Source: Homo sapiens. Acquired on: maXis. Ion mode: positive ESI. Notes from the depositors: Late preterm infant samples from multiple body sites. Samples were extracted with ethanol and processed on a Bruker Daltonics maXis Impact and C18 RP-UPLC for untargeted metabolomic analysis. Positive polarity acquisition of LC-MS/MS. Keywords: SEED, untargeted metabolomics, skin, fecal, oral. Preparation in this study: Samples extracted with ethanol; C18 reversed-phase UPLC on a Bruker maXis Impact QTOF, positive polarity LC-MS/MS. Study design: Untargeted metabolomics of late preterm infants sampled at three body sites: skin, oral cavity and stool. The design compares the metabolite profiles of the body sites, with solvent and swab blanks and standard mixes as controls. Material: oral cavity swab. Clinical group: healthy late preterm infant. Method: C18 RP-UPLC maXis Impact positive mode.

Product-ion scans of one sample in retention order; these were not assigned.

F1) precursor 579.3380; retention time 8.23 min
strong, > 10 % | 180.992, 235.004, 244.989, 262.999, 264.002, 319.063
weak, ≤ 10 % | 152.997, 162.982, 199.003, 216.993, 219.009, 237.056, 281.009, 375.126, 393.137, 449.201

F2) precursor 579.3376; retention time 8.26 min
strong, > 10 % | 180.992, 235.004, 244.988, 262.999, 319.062
weak, ≤ 10 % | 152.997, 162.981, 199.003, 216.993, 219.008, 237.056, 264.002, 375.127, 393.137, 449.199

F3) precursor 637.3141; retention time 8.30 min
strong, > 10 % | 337.029, 393.092, 525.187, 581.251, 582.254, 637.314
weak, ≤ 10 % | 147.119, 394.095, 469.124, 526.190, 583.258

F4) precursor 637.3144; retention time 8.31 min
strong, > 10 % | 337.029, 393.092, 525.187, 581.251, 582.253, 637.314
weak, ≤ 10 % | 147.119, 239.051, 394.095, 469.124, 526.190, 583.257

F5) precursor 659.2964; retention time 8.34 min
strong, > 10 % | 659.296
weak, ≤ 10 % | 89.061, 337.111, 503.310, 582.253, 583.267, 639.324, 656.438, 657.414, 657.465

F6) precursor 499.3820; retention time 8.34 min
strong, > 10 % | 497.367, 499.382
weak, ≤ 10 % | 261.117

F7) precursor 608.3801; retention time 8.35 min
strong, > 10 % | 117.092, 337.108, 608.382
weak, ≤ 10 % | 99.009, 133.088, 175.134, 177.118, 180.997, 215.131, 233.175, 255.156, 261.115, 283.271, 323.090, 339.255, 357.266, 367.120, 383.276, 389.257, 401.296, 411.149, 445.322, 489.348, 605.340, 605.414

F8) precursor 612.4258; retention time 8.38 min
strong, > 10 % | 612.424
weak, ≤ 10 % | 117.092, 175.135, 177.116, 179.072, 180.991, 209.059, 233.174, 245.105, 259.039, 265.124, 267.167, 269.136, 283.268, 313.196, 315.102, 317.176, 365.144, 389.169, 417.243, 447.312, 505.331, 608.881, 609.336, 609.399, 609.904, 610.342, 610.421

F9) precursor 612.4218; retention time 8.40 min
strong, > 10 % | 612.423
weak, ≤ 10 % | 117.091, 167.070, 175.136, 179.071, 180.991, 186.126, 209.061, 259.032, 283.267, 313.203, 315.105, 317.178, 337.108, 389.179, 417.248, 418.243, 446.317, 447.299, 563.389, 599.430, 603.406, 608.389, 608.882, 609.346, 609.390, 609.894, 610.364

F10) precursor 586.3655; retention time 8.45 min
strong, > 10 % | 558.018, 584.389, 586.367
weak, ≤ 10 % | 85.103, 125.001, 133.088, 257.079, 323.095, 337.112, 357.265, 367.113, 401.299, 411.142, 437.232, 445.322, 446.322, 455.169, 471.333, 489.344, 499.197, 507.276, 515.370, 533.367, 543.226, 559.393, 577.411, 583.418, 584.335

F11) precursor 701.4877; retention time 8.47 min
strong, > 10 % | 701.489
weak, ≤ 10 % | 117.092, 125.000, 157.125, 169.026, 177.114, 309.283, 310.285, 311.292, 337.108, 365.142, 407.066, 670.379, 687.485, 698.453, 699.439, 699.493

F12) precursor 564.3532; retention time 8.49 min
strong, > 10 % | 207.139, 251.129, 337.111, 367.115, 445.317, 489.346, 561.383, 561.425, 562.379, 564.351
weak, ≤ 10 % | 89.062, 125.000, 133.085, 169.031, 249.150, 323.096, 401.294, 411.145, 427.303, 455.168, 463.257, 471.336, 499.203, 515.363, 533.357, 551.307, 559.385, 562.322

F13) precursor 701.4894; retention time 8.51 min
strong, > 10 % | 701.490
weak, ≤ 10 % | 117.089, 133.087, 175.135, 309.285, 310.290, 337.109, 365.142, 407.061, 697.969, 699.417, 699.480

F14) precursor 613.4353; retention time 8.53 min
strong, > 10 % | 611.415, 613.437
weak, ≤ 10 % | 89.058, 133.091, 149.060, 203.016, 310.286, 311.292, 317.178, 337.096, 599.433, 610.359, 611.912

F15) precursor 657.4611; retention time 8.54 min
strong, > 10 % | 657.463
weak, ≤ 10 % | 337.107, 338.113, 339.114, 643.464, 655.421, 655.476

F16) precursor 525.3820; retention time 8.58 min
strong, > 10 % | 522.605, 523.609, 525.383
weak, ≤ 10 % | 211.100, 522.554, 523.317, 523.370

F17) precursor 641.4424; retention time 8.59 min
strong, > 10 % | 325.202, 337.110, 641.443
weak, ≤ 10 % | 99.083, 117.091, 133.086, 141.164, 175.132, 297.280, 326.204, 338.111, 365.141, 447.300, 485.367, 621.428, 638.427, 639.417

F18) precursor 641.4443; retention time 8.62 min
strong, > 10 % | 325.202, 641.444
weak, ≤ 10 % | 81.036, 115.077, 117.092, 133.086, 157.104, 175.136, 186.130, 233.176, 297.280, 313.202, 326.203, 327.210, 331.212, 337.111, 338.114, 389.252, 447.299, 505.338, 515.285, 563.386, 621.425, 638.434, 639.428

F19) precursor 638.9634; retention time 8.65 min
strong, > 10 % | 117.091, 157.123, 175.135, 186.126, 291.218, 325.202, 326.204, 337.108, 338.112, 389.253, 447.302, 505.340, 563.393, 621.425, 635.426, 637.396
weak, ≤ 10 % | 115.076, 149.059, 233.174, 365.144, 371.242, 390.266

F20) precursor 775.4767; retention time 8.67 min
strong, > 10 % | 775.479
weak, ≤ 10 % | 85.101, 124.999, 133.088, 184.074, 229.220, 337.110, 459.276, 773.478, 773.529

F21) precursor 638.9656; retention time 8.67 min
strong, > 10 % | 117.093, 175.136, 186.125, 233.179, 325.202, 326.205, 337.107, 338.115, 389.261, 447.297, 505.342, 563.381, 621.424, 635.445, 636.439, 637.404
weak, ≤ 10 % | 99.084, 115.077, 133.087, 283.176, 313.198

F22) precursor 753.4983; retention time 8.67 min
strong, > 10 % | 753.498
weak, ≤ 10 % | 279.064, 295.229, 323.089, 337.111, 339.254, 357.268, 367.121, 401.293, 419.213, 445.315, 750.562, 751.447, 751.523

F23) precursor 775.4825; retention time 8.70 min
strong, > 10 % | 775.480
weak, ≤ 10 % | 133.089, 141.164, 169.027, 177.114, 184.071, 337.107, 459.274, 772.561, 773.557

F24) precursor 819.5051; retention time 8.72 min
strong, > 10 % | 819.506
weak, ≤ 10 % | 89.061, 125.001, 177.112, 184.076, 229.218, 337.107, 365.140, 506.359, 816.527, 817.506, 817.583

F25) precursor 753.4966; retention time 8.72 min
strong, > 10 % | 753.497
weak, ≤ 10 % | 133.086, 279.067, 323.091, 337.109, 339.254, 357.262, 367.116, 383.272, 401.292, 402.293, 437.227, 445.322, 463.248, 751.497

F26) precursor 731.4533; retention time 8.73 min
strong, > 10 % | 731.453
weak, ≤ 10 % | 85.105, 141.165, 169.027, 184.073, 337.109, 371.229, 729.420, 729.514

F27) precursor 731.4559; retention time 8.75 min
strong, > 10 % | 731.452
weak, ≤ 10 % | 89.062, 133.086, 169.029, 177.110, 337.112, 421.235, 459.291, 729.450, 729.516

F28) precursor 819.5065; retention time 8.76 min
strong, > 10 % | 819.505
weak, ≤ 10 % | 89.062, 184.076, 273.254, 337.111, 338.116, 365.138, 816.484, 817.524

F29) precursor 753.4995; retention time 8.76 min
strong, > 10 % | 753.497
weak, ≤ 10 % | 279.066, 323.089, 324.092, 337.111, 339.251, 357.264, 358.264, 401.292, 445.240, 463.245, 751.525

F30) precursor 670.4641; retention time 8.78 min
strong, > 10 % | 670.464
weak, ≤ 10 % | 175.135, 177.114, 273.172, 325.204, 337.108, 365.140, 366.144, 563.388, 667.451, 667.516, 668.514
